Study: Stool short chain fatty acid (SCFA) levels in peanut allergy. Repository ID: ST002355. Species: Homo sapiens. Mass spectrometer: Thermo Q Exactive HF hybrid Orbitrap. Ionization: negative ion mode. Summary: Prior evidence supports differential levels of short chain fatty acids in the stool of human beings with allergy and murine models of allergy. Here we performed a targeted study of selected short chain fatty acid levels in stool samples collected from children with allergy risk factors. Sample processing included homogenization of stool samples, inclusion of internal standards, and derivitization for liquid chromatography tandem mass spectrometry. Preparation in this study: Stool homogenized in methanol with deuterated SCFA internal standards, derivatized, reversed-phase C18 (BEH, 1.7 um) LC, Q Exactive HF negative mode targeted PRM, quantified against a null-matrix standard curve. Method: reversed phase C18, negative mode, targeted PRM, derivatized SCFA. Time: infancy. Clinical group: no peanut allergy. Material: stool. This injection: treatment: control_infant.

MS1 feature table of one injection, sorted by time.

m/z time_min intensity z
384.909 5.48 1.3e4 -
181.015 5.48 1.2e4 -
235.989 5.48 1.1e4 -
202.960 5.48 1.1e4 -
306.990 5.48 9.3e3 -
385.990 5.48 7.5e3 -
303.993 5.49 1.6e4 -
490.000 5.49 1.0e4 -
239.934 5.49 8.1e3 -
317.922 5.49 7.8e3 -
404.966 5.49 2.3e4 -
296.088 5.49 1.8e4 -
283.029 5.49 1.7e4 -
244.947 5.49 1.6e4 -
297.152 5.49 1.1e4 -
216.889 5.49 1.1e4 -
279.954 5.49 8.3e3 -
150.885 5.49 7.4e3 -
289.067 5.50 1.7e4 -
312.875 5.50 8.0e3 -
433.836 5.50 7.5e3 -
186.113 5.50 1.1e4 -
197.922 5.50 9.5e3 -
278.008 5.50 9.5e3 -
222.919 5.50 9.3e3 -
231.087 5.51 8.0e3 -
250.964 5.51 1.5e4 -
249.032 5.51 1.2e4 -
464.869 5.51 9.6e3 -
159.964 5.51 9.5e3 -
168.947 5.51 9.0e3 -
321.942 5.51 7.7e3 -
203.092 5.51 7.4e3 -
284.906 5.51 6.3e3 -
182.047 5.52 1.2e4 -
318.874 5.52 9.5e3 -
237.897 5.52 8.9e3 -
201.905 5.52 8.5e3 -
460.028 5.52 2.5e4 -
389.891 5.52 1.0e4 -
462.024 5.52 7.9e3 -
384.862 5.52 6.7e3 -
189.870 5.53 9.3e3 -
278.018 5.53 1.8e4 -
219.862 5.53 1.0e4 -
189.076 5.53 1.0e4 -
189.907 5.53 6.5e3 -
196.884 5.54 7.8e3 -
226.110 5.54 7.3e3 -
239.092 5.54 7.1e3 -
280.927 5.54 1.2e4 -
306.903 5.54 2.1e4 -
277.939 5.54 1.9e4 -
179.033 5.54 1.4e4 -
267.923 5.54 9.0e3 -
159.893 5.54 8.2e3 -
265.910 5.54 7.8e3 -
316.932 5.54 6.9e3 -
356.940 5.54 6.4e3 -
209.833 5.55 2.8e4 -
178.025 5.55 2.0e4 -
392.951 5.55 1.6e4 -
324.963 5.55 1.5e4 -
416.002 5.55 1.4e4 -
197.807 5.55 9.5e3 -
272.880 5.55 8.1e3 -
226.900 5.55 6.9e3 -
316.016 5.55 1.1e4 -
373.905 5.55 6.9e3 -
273.134 5.55 6.8e3 -
166.013 5.55 6.6e3 -
322.892 5.55 6.6e3 -
239.896 5.55 6.5e3 -
294.034 5.56 2.1e4 -
314.935 5.56 1.9e4 -
279.937 5.56 1.2e4 -
215.067 5.56 7.6e3 -
306.858 5.56 7.6e3 -
284.916 5.57 8.7e3 -
239.934 5.57 7.3e3 -
195.063 5.57 7.1e3 -
282.936 5.57 1.4e4 -
263.889 5.57 1.0e4 -
319.889 5.57 9.7e3 -
320.890 5.57 7.7e3 -
186.113 5.57 7.4e3 -
266.994 5.57 6.4e3 -
244.939 5.57 6.3e3 -
301.079 5.58 1.7e4 -
388.037 5.58 1.4e4 -
345.864 5.58 9.4e3 -
470.886 5.58 9.2e3 -
199.097 5.58 8.0e3 -
247.890 5.58 7.8e3 -
242.887 5.58 6.9e3 -
333.915 5.58 6.5e3 -
187.910 5.58 6.4e3 -
196.894 5.58 6.4e3 -
342.031 5.58 1.7e4 -
382.020 5.58 1.3e4 -
337.040 5.58 1.1e4 -
274.060 5.58 8.3e3 -
186.911 5.58 8.1e3 -
400.909 5.58 8.1e3 -
383.851 5.58 8.0e3 -
164.894 5.58 6.9e3 -
378.008 5.58 6.5e3 -
204.892 5.59 1.1e4 -
234.157 5.59 9.2e3 -
324.942 5.59 7.7e3 -
310.021 5.59 2.1e4 -
488.828 5.59 8.8e3 -
162.907 5.59 7.9e3 -
238.870 5.59 7.7e3 -
356.830 5.59 6.8e3 -
366.178 5.59 9.3e3 -
312.018 5.59 7.1e3 -
179.998 5.60 2.0e4 -
166.013 5.60 8.7e3 -
249.032 5.60 8.5e3 -
313.880 5.60 7.7e3 -
180.929 5.60 1.2e4 -
261.892 5.60 1.2e4 -
243.087 5.60 1.2e4 -
291.874 5.60 8.6e3 -
188.887 5.60 6.6e3 -
255.822 5.61 1.6e4 -
176.816 5.61 1.3e4 -
392.132 5.61 1.0e4 -
220.923 5.61 8.8e3 -
237.955 5.61 8.0e3 -
215.067 5.61 7.5e3 -
426.848 5.61 7.5e3 -
329.136 5.62 2.4e4 -
375.142 5.62 1.5e4 -
217.107 5.62 1.1e4 -
183.914 5.62 9.1e3 -
159.893 5.62 7.8e3 -
333.915 5.62 7.8e3 -
295.104 5.62 7.4e3 -
295.025 5.62 6.9e3 -
167.836 5.62 9.4e3 -
160.841 5.63 1.9e4 -
257.819 5.63 1.6e4 -
169.833 5.63 8.6e3 -
170.832 5.63 8.5e3 -
231.087 5.63 7.5e3 -
390.874 5.63 7.1e3 -
462.879 5.63 6.8e3 -
333.877 5.63 6.7e3 -
377.857 5.63 6.6e3 -
236.103 5.63 1.0e4 -
161.044 5.63 7.7e3 -
287.113 5.63 7.2e3 -
366.874 5.63 6.5e3 -
194.936 5.63 6.4e3 -
274.960 5.63 6.3e3 -
242.875 5.64 8.3e3 -
239.935 5.64 7.2e3 -
346.115 5.65 2.0e4 -
411.854 5.65 1.0e4 -
317.922 5.65 8.5e3 -
219.845 5.65 8.0e3 -
187.888 5.65 7.7e3 -
250.915 5.65 7.6e3 -
165.893 5.65 7.4e3 -
208.916 5.65 7.3e3 -
387.876 5.65 6.5e3 -
181.931 5.66 1.0e4 -
352.912 5.66 7.2e3 -
201.905 5.66 9.3e3 -
267.886 5.66 8.9e3 -
488.828 5.66 7.0e3 -
299.850 5.67 8.6e3 -
369.861 5.67 7.1e3 -
460.857 5.67 7.0e3 -
362.874 5.68 1.3e4 -
384.893 5.68 1.1e4 -
287.905 5.68 8.9e3 -
437.848 5.68 8.9e3 -
398.886 5.68 7.9e3 -
261.851 5.68 7.4e3 -
352.873 5.68 9.6e3 -
237.956 5.68 7.7e3 -
268.920 5.68 7.7e3 -
198.922 5.68 7.0e3 -
250.144 5.69 1.3e4 -
369.905 5.69 9.8e3 -
271.064 5.69 1.8e4 -
168.947 5.69 8.8e3 -
242.887 5.69 7.5e3 -
314.873 5.69 6.9e3 -
356.830 5.69 6.9e3 -
153.051 5.70 2.4e4 -
364.877 5.70 1.6e4 -
360.857 5.70 1.2e4 -
229.107 5.70 1.2e4 -
345.901 5.70 9.7e3 -
270.125 5.70 3.0e4 -
187.097 5.70 1.5e4 -
